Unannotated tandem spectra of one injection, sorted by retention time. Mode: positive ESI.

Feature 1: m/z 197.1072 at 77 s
weak [below 10%]	195.0920 124.9884 106.9743 100.0410 72.0429
medium [10-30%]	169.1087 150.9439 141.1114 136.9923 132.9288 98.9425 98.0276 72.8991
strong [30-70%]	197.1063 153.0397 124.0819 70.0261
very strong [above 70% of base peak]	154.0476

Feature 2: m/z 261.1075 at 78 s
weak [below 10%]	153.0391 147.0172 130.0360 98.0259
medium [10-30%]	261.1079 188.0831 155.0554 148.9848 130.9725 120.0503 113.0394 98.9414 91.0182 86.0605 70.0266
strong [30-70%]	154.0477 136.0472
very strong [above 70% of base peak]	107.0166

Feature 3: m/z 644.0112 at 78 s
weak [below 10%]	566.2886 332.0797 314.0663 287.1073
medium [10-30%]	622.0273 583.3200
very strong [above 70% of base peak]	644.0099

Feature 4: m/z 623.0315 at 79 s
weak [below 10%]	541.0047 457.9778 395.9575 353.9461 351.9498 329.9467 289.9290
medium [10-30%]	475.9886 455.9825 415.9657 413.9701 393.9626 331.9426
strong [30-70%]	558.0152 477.9854
very strong [above 70% of base peak]	623.0320 540.0035

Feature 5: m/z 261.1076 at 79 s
weak [below 10%]	261.1066 188.0840 175.0626 166.9961 148.9858 98.9413 98.0258
medium [10-30%]	155.0553 154.0479 147.0178 130.9725 120.0507 119.0177 113.0389 91.0193 70.0266
strong [30-70%]	136.0472
very strong [above 70% of base peak]	107.0168

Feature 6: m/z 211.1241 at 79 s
weak [below 10%]	155.0519 137.0443 126.0489
medium [10-30%]	155.1266 134.9956 127.0580 122.9936 114.0597 104.9799 92.9854 86.0604 72.0069
strong [30-70%]	183.1264 138.0989 98.0266 70.0265
very strong [above 70% of base peak]	211.1238 154.0481

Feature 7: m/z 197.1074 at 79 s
weak [below 10%]	155.0525 155.0036 152.0798 137.0425 136.9904 126.0481 100.0423 98.9419 72.0437
medium [10-30%]	153.0386 150.9425 132.9301 98.0244
strong [30-70%]	197.1064 169.1096 124.0828 70.0261
very strong [above 70% of base peak]	154.0481

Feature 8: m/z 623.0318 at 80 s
weak [below 10%]	541.0068 457.9781 353.9461 351.9499 291.9244 290.9118 289.9299 269.9224
medium [10-30%]	558.0147 475.9893 455.9831 415.9664 413.9700 393.9631 331.9422
strong [30-70%]	477.9849
very strong [above 70% of base peak]	623.0319 540.0040

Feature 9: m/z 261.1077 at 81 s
weak [below 10%]	175.0627 147.0167 137.0501 111.9948 108.0207 91.0187
medium [10-30%]	261.1082 188.0854 155.0558 148.9859 130.9736 120.0502 119.0190 113.0392 70.0262
strong [30-70%]	154.0477
very strong [above 70% of base peak]	136.0477 107.0169

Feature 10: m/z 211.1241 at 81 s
weak [below 10%]	116.9811
medium [10-30%]	183.1270 166.0981 155.1303 155.0529 134.9977 132.9806 122.9929 104.9804 98.0263 92.9854 86.0609 72.0058 70.0267
strong [30-70%]	138.0996 114.0607
very strong [above 70% of base peak]	211.1234 154.0479

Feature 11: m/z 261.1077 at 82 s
weak [below 10%]	261.1070 153.0390 148.9863 147.0173 130.9728 130.0355 108.0201 98.9409
medium [10-30%]	188.0848 155.0550 120.0500 119.0191 113.0397 91.0196 70.0260
strong [30-70%]	154.0479 136.0479
very strong [above 70% of base peak]	107.0168

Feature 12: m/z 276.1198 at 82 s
weak [below 10%]	203.0952 191.0643 130.9737 121.0533 103.0213 98.9424 91.0186
medium [10-30%]	231.0945 186.0687 84.0086
very strong [above 70% of base peak]	120.0504

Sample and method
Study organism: Skin microbe isolates
Mass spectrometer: impact HD
Study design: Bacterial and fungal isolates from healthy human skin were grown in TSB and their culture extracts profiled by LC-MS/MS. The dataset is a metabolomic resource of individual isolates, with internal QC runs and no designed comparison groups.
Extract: SPE HLB, 100% MeOH elution
Material: culture extract of skin isolate
Setting: human skin isolate
Medium: TSB
Data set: Human Skin Microbiome Isolates
